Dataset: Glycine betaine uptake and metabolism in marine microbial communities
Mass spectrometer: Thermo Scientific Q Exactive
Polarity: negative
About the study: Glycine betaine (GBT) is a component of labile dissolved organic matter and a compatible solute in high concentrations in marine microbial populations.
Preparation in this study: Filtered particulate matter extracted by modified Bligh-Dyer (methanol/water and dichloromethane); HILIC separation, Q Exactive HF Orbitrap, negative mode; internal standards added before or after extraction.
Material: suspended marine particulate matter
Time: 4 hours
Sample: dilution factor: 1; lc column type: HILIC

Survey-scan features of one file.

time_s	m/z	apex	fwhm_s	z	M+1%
1115	256.9112	2.9e5	5	-	-
1115	61.0048	2.5e5	24	-	-
1115	265.9104	2.1e5	10	-	-
1115	100.0393	1.1e5	15	-	-
1116	98.9656	1.5e5	11	-	-
1116	232.9241	1.5e5	12	-	-
1116	171.1383	1.3e5	18	-	-
1116	322.9187	1.3e5	7	-	-
1116	286.8888	1.3e5	20	-	-
1117	256.9467	1.6e5	61	-	-
1119	131.0353	5.8e5	4	-	-
1119	148.0507	5.6e5	15	-	-
1119	120.0556	5.4e5	17	-	-
1119	163.0617	5.4e5	12	-	-
1119	118.0400	4.8e5	11	-	-
1119	130.0401	4.8e5	14	-	-
1119	159.0669	3.9e5	5	-	-
1119	107.0433	3.1e5	13	-	-
1119	121.0397	2.8e5	11	-	-
1119	202.0730	2.0e5	14	-	-
1119	93.0082	2.0e5	14	-	-
1119	172.0622	1.8e5	24	-	-
1119	216.0888	1.5e5	8	-	-
1119	173.0825	1.4e5	8	-	-
1119	146.0714	1.4e5	10	-	-
1119	173.0461	1.3e5	18	-	-
1119	119.0241	1.3e5	8	-	-
1119	136.0507	5.8e5	13	-	-
1119	144.0558	2.3e5	14	-	-
1119	177.0775	2.1e5	24	-	-
1119	198.0781	1.9e5	34	-	-
1119	203.9286	1.6e5	7	-	-
1120	92.0494	1.7e5	12	-	-
1120	236.9148	1.7e5	6	-	-
1120	339.9045	1.0e5	11	-	-
1121	60.9666	4.4e5	4	-	-
1121	173.1038	1.7e5	24	-	-
1122	248.9224	1.6e5	11	-	-
1123	277.9183	1.3e5	8	-	-
1123	199.1698	7.5e4	9	-	-
1124	129.0911	1.4e5	6	-	-
1125	215.0738	2.0e5	40	-	-
1125	61.9982	1.9e5	7	-	-
1125	190.0729	1.8e5	9	-	-
1125	173.0461	1.7e5	5	-	-
1125	111.0189	1.5e5	10	-	-
1126	92.0242	5.1e5	5	-	-
1126	160.0509	1.6e5	15	-	-
1126	230.9673	1.4e5	14	-	-
1126	223.9250	1.2e5	8	-	-
1127	172.9762	3.4e5	67	-	-
1127	60.9787	2.5e5	11	-	-
1129	236.9148	1.2e5	10	-	-
1130	112.9845	1.3e5	46	-	-
1131	274.9093	1.2e5	8	-	-
1131	117.0182	1.1e5	7	-	-
1131	266.4108	1.1e5	10	-	-
1132	203.9284	1.9e5	43	-	-
1132	63.9995	1.7e5	11	-	-
1134	105.9348	1.3e5	20	-	-
1134	87.0188	1.2e5	21	-	-
1136	84.0079	1.6e5	15	-	-
1136	165.0187	1.1e5	18	-	-
1136	130.0401	5.7e5	5	-	-
1136	202.0730	3.0e5	7	-	-
1136	146.0351	2.2e5	13	-	-
1136	160.0509	2.0e5	14	-	-
1136	123.0189	1.5e5	11	-	-
1136	116.0245	1.1e5	7	-	-
1136	173.0462	1.1e5	4	-	-
1137	134.0350	5.3e5	5	-	-
1137	107.0240	3.6e5	8	-	-
1137	95.0239	2.9e5	6	-	-
1137	149.0460	1.7e5	7	-	-
1137	198.9555	1.6e5	5	-	-
1137	96.0556	1.4e5	9	-	-
1138	66.0086	2.9e5	7	-	-
1138	100.0029	1.1e5	15	-	-
1138	249.9702	1.1e5	14	-	-
1139	173.9768	8.7e4	8	-	-
1140	338.8964	1.0e5	7	-	-
1142	117.0183	1.2e5	16	-	-
1142	166.0535	1.0e5	14	-	-
1142	171.1382	8.9e4	5	-	-
1143	61.0274	2.6e5	11	-	-
1143	72.0079	1.6e5	16	-	-
1144	65.9972	2.8e5	15	-	-
1144	138.0662	2.4e5	12	-	-
1144	111.0189	1.7e5	14	-	-
1144	245.9138	1.5e5	13	-	-
1144	113.0345	1.1e5	16	-	-
1144	244.9034	9.8e4	12	-	-
1145	236.9148	1.3e5	20	-	-
1146	60.9570	3.3e5	17	-	-
1146	339.9047	1.2e5	11	-	-
1147	66.0085	4.2e5	12	-	-
1147	108.0192	3.5e5	24	-	-
1148	253.9029	1.9e5	19	-	-
1149	114.9351	2.3e5	44	-	-
1149	88.0028	1.5e5	8	-	-
1149	346.8773	1.3e5	9	-	-
1149	98.9656	1.3e5	13	-	-
1152	211.9173	1.3e5	6	-	-
1152	141.0004	9.1e4	8	-	-
1152	173.9769	8.8e4	8	-	-
1153	123.0189	1.7e5	8	-	-
1153	162.9592	1.2e5	7	-	-
1154	122.0349	5.8e5	9	-	-
1154	171.0669	5.8e5	6	-	-
1154	157.0511	4.9e5	5	-	-
1154	159.0668	4.7e5	8	-	-
1154	186.0780	3.1e5	8	-	-
1154	160.0509	2.5e5	5	-	-
1154	216.0888	2.3e5	8	-	-
1154	172.0622	2.0e5	36	-	-
1154	190.0730	1.9e5	8	-	-
1154	152.0456	1.8e5	15	-	-
1154	161.0460	1.8e5	8	-	-
1154	133.0397	1.7e5	6	-	-
1154	150.0301	1.5e5	6	-	-
1154	165.0186	1.3e5	12	-	-
1155	93.0082	4.0e5	9	-	-
1155	146.0350	3.1e5	8	-	-
1155	119.0240	2.9e5	7	-	-
1155	116.0244	2.9e5	7	-	-
1155	187.0619	2.9e5	11	-	-
1155	202.0731	1.8e5	8	-	-
1155	164.0458	1.8e5	36	-	-
1155	203.0934	1.6e5	8	-	-
1155	111.0189	1.6e5	8	-	-
1155	166.0615	1.6e5	26	-	-
1155	198.0781	1.5e5	21	-	-
1155	96.0556	1.3e5	9	-	-
1155	139.0503	1.3e5	5	-	-
1155	80.9156	1.2e5	10	-	-
1155	135.0554	1.1e5	15	-	-
1156	248.9222	1.4e5	26	-	-
1157	92.0494	1.8e5	33	-	-
1157	100.0393	1.1e5	4	-	-
1163	60.9806	3.2e5	8	-	-
1163	227.9764	2.1e5	28	-	-
1163	214.0806	1.9e5	10	-	-
1164	338.8964	1.5e5	15	-	-
1164	339.9044	1.3e5	6	-	-
1164	129.0911	1.2e5	25	-	-
1164	276.8060	9.8e4	8	-	-
1165	61.0019	5.6e5	4	-	-
1165	230.9673	8.5e4	8	-	-
1166	117.0182	1.2e5	8	-	-
1167	66.0086	4.9e5	7	-	-
1167	107.0240	4.8e5	5	-	-
1167	123.0554	4.4e5	6	-	-
1167	111.0553	4.1e5	8	-	-
1167	95.0239	4.1e5	5	-	-
1167	82.0399	3.8e5	10	-	-
1167	61.0169	3.7e5	9	-	-
1167	125.0346	3.5e5	25	-	-
1167	111.0189	2.8e5	9	-	-
1167	137.0348	2.4e5	7	-	-
1167	190.0729	2.0e5	15	-	-
1167	152.0457	1.9e5	27	-	-
1167	84.0079	1.6e5	26	-	-
1168	163.0617	6.1e5	7	-	-
1168	157.0512	5.0e5	10	-	-
1168	171.0669	4.7e5	5	-	-
1168	175.0619	4.4e5	5	-	-
1168	108.0192	4.4e5	29	-	-
1168	162.0665	4.3e5	4	-	-
1168	110.0348	3.9e5	6	-	-
1168	121.0397	3.5e5	5	-	-
1168	161.0461	3.0e5	6	-	-
1168	177.0776	3.0e5	5	-	-
1168	99.0188	2.5e5	28	-	-
1168	97.0396	2.5e5	26	-	-
1168	202.0730	2.3e5	10	-	-
1168	227.9723	2.2e5	9	-	-
1168	150.0300	2.1e5	14	-	-
1168	144.0558	2.1e5	33	-	-
1168	140.0456	1.8e5	7	-	-
1168	120.0192	1.8e5	18	-	-
1168	173.0825	1.8e5	25	-	-
1168	133.0397	1.7e5	7	-	-
1168	60.9663	2.9e5	7	-	-
1168	60.9779	2.3e5	8	-	-
1168	253.9027	1.9e5	17	-	-
1169	244.9036	2.2e5	12	-	-
1169	133.9841	2.0e5	68	-	-
1169	198.0780	1.5e5	14	-	-
1170	75.9934	3.3e5	84	-	-
1170	245.9139	1.9e5	29	-	-
1170	211.9173	1.1e5	8	-	-
1171	132.9834	4.9e5	118	-	-
1171	60.9788	2.3e5	21	-	-
1172	216.0887	1.8e5	10	-	-
1173	63.9995	2.1e5	27	-	-
1174	88.0392	1.3e5	12	-	-
1177	227.9758	2.1e5	12	-	-
1177	112.9982	1.2e5	11	-	-
1178	146.0239	1.2e5	11	-	-
1179	61.0270	3.1e5	27	-	-
